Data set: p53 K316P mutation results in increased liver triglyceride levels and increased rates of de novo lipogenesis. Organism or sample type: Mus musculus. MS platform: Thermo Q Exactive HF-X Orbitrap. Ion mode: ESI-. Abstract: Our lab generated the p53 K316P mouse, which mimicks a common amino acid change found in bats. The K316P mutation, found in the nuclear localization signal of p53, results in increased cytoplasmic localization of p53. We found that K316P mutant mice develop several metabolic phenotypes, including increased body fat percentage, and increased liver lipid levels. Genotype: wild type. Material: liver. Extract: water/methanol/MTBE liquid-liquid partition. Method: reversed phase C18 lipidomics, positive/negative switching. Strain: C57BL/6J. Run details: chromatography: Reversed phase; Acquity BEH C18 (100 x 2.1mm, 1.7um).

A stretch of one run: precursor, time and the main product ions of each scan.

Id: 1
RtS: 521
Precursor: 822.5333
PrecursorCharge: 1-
mz: [60.9907,281.2460,698.5027,181.8162,280.3329,125.9872,228.0524,278.9534]
h: [1.00,0.65,0.56,0.48,0.46,0.43,0.43,0.43]

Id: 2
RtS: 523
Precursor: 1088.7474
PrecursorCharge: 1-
mz: [197.1299,143.1187,186.1245,1088.7395,256.2044,1031.7191,155.0818,146.9389,461.8101,269.2001]
h: [1.00,0.71,0.63,0.52,0.48,0.36,0.32,0.31,0.31,0.30]

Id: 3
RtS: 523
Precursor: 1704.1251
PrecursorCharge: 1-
mz: [279.2336,327.2339,814.5358,283.2420,712.6514,224.0697,504.3053,857.3597,1639.1395,779.2448,1143.2975,488.3960,175.2863,177.4367,332.9267]
h: [1.00,0.42,0.26,0.24,0.07,0.07,0.07,0.07,0.06,0.06,0.06,0.05,0.05,0.05,0.05]

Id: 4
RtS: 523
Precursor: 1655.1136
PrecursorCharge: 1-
mz: [279.2334,277.2186,280.2360,327.2331,765.5300,712.6160,376.5771,188.4861,550.6890,127.3666]
h: [1.00,0.60,0.22,0.19,0.18,0.17,0.13,0.12,0.12,0.10]

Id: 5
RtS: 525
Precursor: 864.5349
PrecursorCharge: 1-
mz: [60.9920,148.1223,213.0149,176.1300,214.0170,292.1401,386.8983,105.9232]
h: [1.00,0.58,0.58,0.53,0.52,0.50,0.50,0.44]

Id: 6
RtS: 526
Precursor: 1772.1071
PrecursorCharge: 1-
mz: [1555.3329,1498.2375,433.0857,327.2331,279.2371,610.1637,473.9797,493.9377,192.5971,173.8449]
h: [1.00,0.96,0.92,0.89,0.80,0.80,0.79,0.78,0.72,0.67]

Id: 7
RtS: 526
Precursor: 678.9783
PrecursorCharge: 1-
mz: [166.9918,302.1854,314.9875,60.9996,511.8067,93.9630,642.3577,208.1391,66.0468,122.9811,160.1066]
h: [1.00,0.16,0.15,0.15,0.10,0.10,0.09,0.09,0.09,0.09,0.08]

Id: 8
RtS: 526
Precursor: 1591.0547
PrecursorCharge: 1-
mz: [253.2178,327.2325,303.2323,283.2421,277.2168,196.0366,760.5063,713.0625,328.2361,1012.4540,987.0714,321.1182,181.8184,140.3179,238.4699]
h: [1.00,0.61,0.37,0.29,0.27,0.21,0.21,0.20,0.16,0.13,0.12,0.12,0.11,0.11,0.11]

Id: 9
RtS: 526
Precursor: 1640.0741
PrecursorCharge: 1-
mz: [303.2337,327.2326,302.2417,810.5059,713.1115,283.2413,847.8237,135.8037,1226.2583,609.4612,128.8575,159.3868]
h: [1.00,0.28,0.23,0.14,0.14,0.12,0.11,0.10,0.10,0.10,0.09,0.09]

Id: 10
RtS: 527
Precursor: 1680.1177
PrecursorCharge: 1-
mz: [279.2341,327.2354,303.2347,1294.7645,646.7572,328.2355,938.5660,282.2568,757.3243,181.5315,733.5827,759.6923,128.1279]
h: [1.00,0.56,0.38,0.33,0.30,0.30,0.30,0.28,0.27,0.26,0.24,0.24,0.22]

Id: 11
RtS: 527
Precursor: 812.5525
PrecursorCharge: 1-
mz: [279.2340,265.2173,217.9404,304.2369,305.2391,78.9582,303.2354,592.9144,215.9225,292.8185,424.6564]
h: [1.00,0.39,0.33,0.29,0.15,0.11,0.11,0.10,0.10,0.09,0.09]

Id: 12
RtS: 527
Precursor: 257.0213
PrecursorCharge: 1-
mz: [257.0241,213.0144,216.9890,218.8339,236.9953,228.9876,209.0020,167.0115,116.1117,56.9437,132.9541]
h: [1.00,0.90,0.27,0.24,0.11,0.10,0.09,0.06,0.06,0.06,0.06]

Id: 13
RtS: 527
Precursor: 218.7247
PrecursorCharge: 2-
mz: [198.9812,198.9988,178.9921,170.9869,154.9916,132.9901,60.6446,55.5231,172.2707,54.2181]
h: [1.00,0.87,0.82,0.60,0.30,0.29,0.24,0.20,0.20,0.17]

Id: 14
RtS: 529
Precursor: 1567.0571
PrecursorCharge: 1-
mz: [279.2329,277.2174,280.2365,278.2210,302.1925,140.0116,736.4896,196.0387,737.4995,327.2334,323.5263,253.2168,169.5315,1090.9553,207.0569,158.3761]
h: [1.00,0.42,0.24,0.09,0.07,0.05,0.04,0.03,0.03,0.03,0.03,0.03,0.02,0.02,0.02,0.02]

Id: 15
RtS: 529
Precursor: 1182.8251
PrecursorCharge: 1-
mz: [302.1883,703.6735,197.1287,155.0818,1061.3424,864.3400,131.9674,250.2972]
h: [1.00,0.59,0.58,0.56,0.56,0.54,0.44,0.43]

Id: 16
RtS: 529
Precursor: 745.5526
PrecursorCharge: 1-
mz: [168.0425,78.9577,685.5244,60.9905,451.7245,208.8676,184.8679,289.8015,588.1641,61.9012]
h: [1.00,0.91,0.56,0.28,0.23,0.23,0.22,0.22,0.21,0.20]

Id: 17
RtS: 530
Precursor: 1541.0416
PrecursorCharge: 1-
mz: [253.2173,327.2331,283.2424,254.2211,328.2364,302.2354,196.0378,450.2620,978.9036,1029.8055,140.0109,172.7469,277.2165,831.2759,260.7007,249.1086,279.7142,311.8577,130.5588,117.8505,128.2826]
h: [1.00,0.59,0.26,0.18,0.14,0.12,0.11,0.10,0.07,0.07,0.07,0.07,0.07,0.06,0.06,0.06,0.06,0.06,0.05,0.05,0.05]

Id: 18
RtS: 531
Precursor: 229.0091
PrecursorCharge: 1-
mz: [229.0090]
h: [1.00]

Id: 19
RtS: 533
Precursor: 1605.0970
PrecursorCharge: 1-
mz: [303.2329,253.2175,304.2372,764.5206,254.2206,765.5262,302.2414,478.2983,484.6813,254.1426,392.3448,284.6924,164.9202,356.7962]
h: [1.00,0.68,0.19,0.11,0.11,0.11,0.10,0.08,0.07,0.07,0.07,0.07,0.06,0.06]

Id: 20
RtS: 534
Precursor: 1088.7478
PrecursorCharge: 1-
mz: [197.1292,186.1247,155.0821,1088.7549,846.6478,768.6578,634.1361,349.1880,143.1180,602.1176,333.9141]
h: [1.00,0.64,0.59,0.49,0.37,0.36,0.36,0.33,0.33,0.33,0.32]

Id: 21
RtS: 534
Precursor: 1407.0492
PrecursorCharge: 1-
mz: [627.4981,303.2330,253.2164,302.2393,709.2387,764.5222,259.2419,262.8369,728.1140]
h: [1.00,0.97,0.47,0.16,0.14,0.12,0.08,0.08,0.08]

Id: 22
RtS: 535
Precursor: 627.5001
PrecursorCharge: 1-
mz: [627.5012,302.1897,60.9944,60.9976,551.4740,365.1169,242.2130,60.0098,160.9123]
h: [1.00,0.15,0.14,0.10,0.07,0.07,0.07,0.06,0.06]

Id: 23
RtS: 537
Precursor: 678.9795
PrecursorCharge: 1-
mz: [166.9921,214.7766,314.9854,60.9995,678.9772,517.9299,392.8221]
h: [1.00,0.92,0.30,0.24,0.18,0.10,0.09]

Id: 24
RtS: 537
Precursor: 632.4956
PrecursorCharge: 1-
mz: [364.2526,632.4975,60.9960,323.1982,212.1496]
h: [1.00,0.79,0.36,0.15,0.14]

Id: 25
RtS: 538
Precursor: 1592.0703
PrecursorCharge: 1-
mz: [279.2329,327.2329,283.2433,786.5028,476.2769,140.0107,196.0372,1453.2528,269.1322,300.5118,389.6877,1361.0227,265.8202]
h: [1.00,0.54,0.28,0.12,0.12,0.09,0.07,0.05,0.04,0.04,0.03,0.03,0.03]

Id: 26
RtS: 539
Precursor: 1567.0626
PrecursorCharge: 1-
mz: [279.2332,327.2335,253.2175,283.2440,968.1161,712.8926,713.4457,1492.5590,287.5630,619.2626,254.2182,158.9754,199.7631,167.5437,178.7376,178.7848]
h: [1.00,0.83,0.66,0.49,0.33,0.31,0.26,0.25,0.25,0.24,0.24,0.24,0.22,0.22,0.21,0.20]

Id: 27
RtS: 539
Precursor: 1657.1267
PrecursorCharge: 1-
mz: [303.2333,279.2331,304.2363,791.5472,280.2370,790.5413,302.2388,168.0428,259.2433,504.3120,712.9467,224.0693,1646.0529,202.1616,1032.3622]
h: [1.00,0.74,0.21,0.17,0.16,0.14,0.08,0.08,0.07,0.06,0.03,0.03,0.03,0.03,0.02]

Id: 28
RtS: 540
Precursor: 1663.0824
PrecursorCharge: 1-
mz: [857.5201,255.2333,241.0123,303.2337,152.9948,391.2281,553.2815,223.0020,297.0413,680.7543,1158.3577,315.0485,678.7334,287.0323,861.6713,119.0516]
h: [1.00,0.92,0.53,0.52,0.27,0.18,0.16,0.10,0.07,0.06,0.06,0.06,0.06,0.05,0.05,0.05]

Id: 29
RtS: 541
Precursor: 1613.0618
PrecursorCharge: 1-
mz: [255.2328,152.9949,857.5173,391.2251,303.2340,241.0123,256.2366,409.2347,720.4644,719.4600,327.2332,392.2271,223.0006,1114.5635,711.5490,694.4755,553.2809,328.2389,122.8068,111.9885,226.8767,216.0617]
h: [1.00,0.45,0.34,0.26,0.19,0.16,0.12,0.08,0.07,0.06,0.05,0.05,0.05,0.04,0.04,0.03,0.03,0.03,0.03,0.03,0.03,0.03]

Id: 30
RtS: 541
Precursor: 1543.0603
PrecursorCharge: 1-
mz: [279.2328,327.2332,283.2433,280.2363,303.2334,328.2371,140.0109,253.2167,787.5156,786.5104,196.0377,603.5419,936.9866,956.6230,434.5304,476.2703,229.1946,549.4994,343.5539,192.6283,374.6274,126.6094]
h: [1.00,0.62,0.35,0.31,0.26,0.20,0.13,0.13,0.10,0.09,0.08,0.07,0.06,0.06,0.06,0.06,0.06,0.06,0.06,0.05,0.05,0.05]
